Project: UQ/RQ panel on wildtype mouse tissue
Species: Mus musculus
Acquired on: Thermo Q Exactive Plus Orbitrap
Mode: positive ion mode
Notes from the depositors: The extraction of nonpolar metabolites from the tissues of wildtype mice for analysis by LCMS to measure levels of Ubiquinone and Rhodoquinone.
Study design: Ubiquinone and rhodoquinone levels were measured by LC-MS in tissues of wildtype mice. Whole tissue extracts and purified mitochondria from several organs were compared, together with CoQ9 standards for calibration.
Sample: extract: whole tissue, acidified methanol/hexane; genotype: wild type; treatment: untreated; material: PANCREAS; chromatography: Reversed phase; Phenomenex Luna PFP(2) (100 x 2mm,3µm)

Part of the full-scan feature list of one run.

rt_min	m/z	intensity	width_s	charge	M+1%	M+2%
9.79	838.543	4.0e5	14	-	-	-
9.79	859.426	1.2e5	2	-	-	-
9.79	797.006	5.8e4	5	-	-	-
9.79	787.616	5.0e4	4	-	-	-
9.79	606.553	7.3e4	17	-	-	-
9.79	815.670	5.7e4	5	-	-	-
9.79	973.441	5.4e4	3	1	52	43
9.79	971.445	4.6e4	1	-	-	-
9.80	883.416	7.6e4	1	-	-	-
9.80	653.541	5.0e4	10	-	-	-
9.80	651.533	3.0e5	13	-	-	-
9.80	885.426	7.2e4	3	-	-	-
9.80	915.469	6.0e4	5	-	-	-
9.80	813.681	5.2e4	13	-	-	-
9.80	605.549	1.8e5	17	-	-	-
9.80	890.637	1.6e5	14	1	55	-
9.80	913.458	8.6e4	12	1	57	-
9.80	968.495	5.1e4	4	1	54	-
9.80	828.505	4.9e4	2	-	-	-
9.81	649.518	2.3e5	17	1	53	-
9.81	793.542	1.3e5	3	-	-	-
9.81	839.543	1.1e5	9	-	-	-
9.81	994.518	5.5e4	5	1	60	91
9.81	883.441	6.4e4	2	-	-	-
9.81	884.413	4.8e4	3	-	-	-
9.82	812.401	5.1e4	5	-	-	-
9.83	944.571	6.4e4	8	-	-	-
9.83	859.536	1.1e5	3	-	-	-
9.83	814.646	7.3e4	1	-	-	-
9.83	838.418	6.6e4	6	-	-	-
9.83	840.431	4.9e4	12	-	-	-
9.84	854.415	4.2e5	8	1	54	-
9.84	883.413	7.2e4	2	-	-	-
9.84	818.594	5.6e4	4	1	49	-
9.84	890.462	1.4e5	13	1	60	-
9.84	941.484	9.1e4	10	1	64	-
9.84	944.550	6.3e4	1	1	52	-
9.84	880.423	1.8e5	9	-	-	-
9.85	856.415	2.4e5	8	-	-	-
9.85	882.420	9.8e4	9	-	-	-
9.85	804.484	4.9e4	10	-	-	-
9.85	892.646	4.6e4	14	-	-	-
9.85	878.527	7.0e4	8	-	-	-
9.85	876.550	4.5e4	1	-	-	-
9.85	883.442	5.6e4	5	-	-	-
9.87	881.423	9.8e4	3	-	-	-
9.87	860.535	5.9e4	5	-	-	-
9.88	793.551	1.4e5	14	-	-	-
9.88	830.410	7.6e4	11	-	-	-
9.88	844.464	6.6e4	13	1	59	-
9.88	881.456	7.9e4	5	-	-	-
9.88	818.589	6.5e4	35	-	-	-
9.89	814.648	5.8e4	3	-	-	-
9.89	774.524	4.4e4	2	-	-	-
9.91	817.649	4.7e4	2	-	-	-
9.92	864.446	7.1e4	12	-	-	-
9.92	860.552	6.4e4	7	-	-	-
9.93	839.539	6.3e4	6	-	-	-
9.94	774.526	5.1e4	2	-	-	-
9.95	774.548	6.0e4	3	-	-	-
9.95	876.557	5.9e4	11	-	-	-
9.96	904.593	8.6e4	12	-	-	-
9.96	790.536	4.3e6	36	1	51	-
9.96	774.527	6.7e4	1	-	-	-
9.96	828.491	4.6e4	4	-	-	-
9.97	710.512	7.3e4	32	-	-	-
9.98	774.549	7.0e4	1	1	58	-
9.98	814.650	5.7e4	6	-	-	-
10.01	946.582	1.0e5	3	1	56	18
10.01	784.593	9.9e4	2	-	-	-
10.01	810.603	4.5e5	5	1	50	-
10.02	866.446	5.8e4	5	1	45	-
10.02	744.492	1.8e5	5	-	-	-
10.02	782.568	1.6e5	5	-	-	-
10.02	756.553	6.7e4	5	-	-	-
10.02	860.536	8.2e4	11	-	-	-
10.02	852.449	5.2e4	2	1	56	-
10.03	786.500	1.1e6	5	1	49	-
10.03	808.482	3.7e5	3	1	51	-
10.03	770.508	3.6e5	5	1	55	-
10.03	784.484	1.9e5	3	-	-	-
10.03	909.546	1.7e5	5	-	-	-
10.03	793.533	9.6e4	2	-	-	-
10.03	745.495	9.0e4	4	-	-	-
10.03	902.468	7.8e4	2	-	-	-
10.03	903.485	7.8e4	2	-	-	-
10.03	944.452	5.0e4	2	1	54	-
10.03	812.518	8.0e5	5	1	50	15
10.03	834.501	2.9e5	3	1	54	-
10.03	882.522	7.5e4	3	1	48	-
10.03	876.445	7.2e4	1	-	-	-
10.03	878.603	6.9e4	3	1	53	-
10.03	862.564	4.4e4	5	1	49	-
10.03	762.502	5.8e5	4	1	46	-
10.03	858.526	2.9e5	5	-	-	-
10.03	880.504	9.8e4	3	-	-	-
10.03	785.468	9.8e4	3	-	-	-
10.03	931.535	5.8e4	3	-	-	-
10.04	881.515	1.5e5	4	-	-	-
10.04	910.555	8.7e4	5	-	-	-
10.04	783.575	8.0e4	5	-	-	-
10.04	859.543	2.0e5	16	-	-	-
10.04	907.521	6.7e4	5	-	-	-
10.04	785.597	4.6e4	3	-	-	-
10.05	839.558	5.0e4	4	-	-	-
10.06	784.610	8.8e4	3	-	-	-
10.06	824.453	6.0e4	4	-	-	-
10.06	798.542	5.3e4	2	1	50	-
10.06	826.576	1.4e5	2	1	55	-
10.06	876.562	9.6e4	25	1	49	-
10.07	828.486	1.3e5	3	1	51	-
10.07	874.492	6.9e4	7	1	50	-
10.07	850.467	5.4e4	3	-	-	-
10.07	802.472	1.7e5	3	1	49	41
10.07	778.473	1.3e5	3	1	42	17
10.08	817.674	5.2e4	4	-	-	-
10.09	839.531	4.5e4	2	-	-	-
10.10	816.674	1.1e5	2	-	-	-
10.13	817.651	4.9e4	2	-	-	-
10.13	817.674	5.9e4	1	-	-	-
10.15	816.673	1.2e5	5	-	-	-
10.15	817.652	5.7e4	4	-	-	-
10.16	600.507	1.3e5	46	-	-	-
10.19	740.523	5.3e6	39	1	46	-
10.23	816.674	1.2e5	1	-	-	-
10.23	762.600	6.8e5	15	-	-	-
10.25	763.604	2.9e5	17	-	-	-
10.27	839.529	5.0e4	15	-	-	-
10.29	690.506	1.1e5	35	-	-	-
10.29	817.651	6.1e4	7	-	-	-
10.29	816.535	5.0e4	23	-	-	-
10.30	818.579	5.2e4	1	-	-	-
10.31	736.544	5.4e4	17	-	-	-
10.34	748.527	4.6e6	46	-	-	-
10.35	691.511	5.2e4	33	-	-	-
10.37	839.558	4.6e4	6	-	-	-
10.38	749.531	2.2e6	46	-	-	-
10.41	817.677	6.0e4	5	-	-	-
10.42	818.593	5.3e4	2	-	-	-
10.44	839.531	4.8e4	1	-	-	-
10.45	607.505	9.1e4	38	-	-	-
10.45	766.537	4.5e6	52	1	47	-
10.51	817.676	6.1e4	3	-	-	-
10.51	813.677	5.0e4	4	-	-	-
10.51	736.533	5.7e4	16	-	-	-
10.52	818.586	5.5e4	3	-	-	-
10.52	786.625	8.1e4	1	-	-	-
10.55	813.682	5.0e4	8	-	-	-
10.56	817.670	6.4e4	31	-	-	-
10.56	818.583	4.8e4	1	-	-	-
10.58	786.623	8.6e4	3	1	50	-
10.62	774.541	1.2e6	47	-	-	-
10.62	786.608	8.2e4	1	-	-	-
10.63	736.540	4.7e4	2	-	-	-
10.64	786.471	6.5e4	12	-	-	-
10.68	796.529	6.9e4	33	-	-	-
10.68	818.588	5.6e4	18	-	-	-
10.68	719.535	6.7e4	38	-	-	-
10.69	775.545	6.3e5	47	-	-	-
10.71	813.692	4.4e4	24	-	-	-
10.79	779.556	4.9e4	28	-	-	-
10.83	786.493	4.9e4	2	-	-	-
10.86	786.469	5.0e4	11	-	-	-
10.87	818.584	4.8e4	1	-	-	-
10.88	790.549	7.3e5	2	-	-	-
10.91	818.592	5.2e4	7	-	-	-
10.99	780.442	1.6e5	8	1	70	61
10.99	892.457	4.9e4	10	1	71	62
10.99	800.439	4.6e4	5	-	-	-
10.99	822.449	7.4e4	9	1	68	-
10.99	806.447	7.3e4	10	-	-	-
11.00	807.452	4.9e4	8	-	-	-
11.00	798.443	6.7e4	7	1	64	-
11.00	848.456	4.3e4	9	1	63	83
11.03	805.442	4.6e4	9	-	-	-
11.08	839.528	4.3e4	6	-	-	-
11.11	786.469	4.5e4	11	-	-	-
11.23	790.554	5.6e5	4	-	-	-
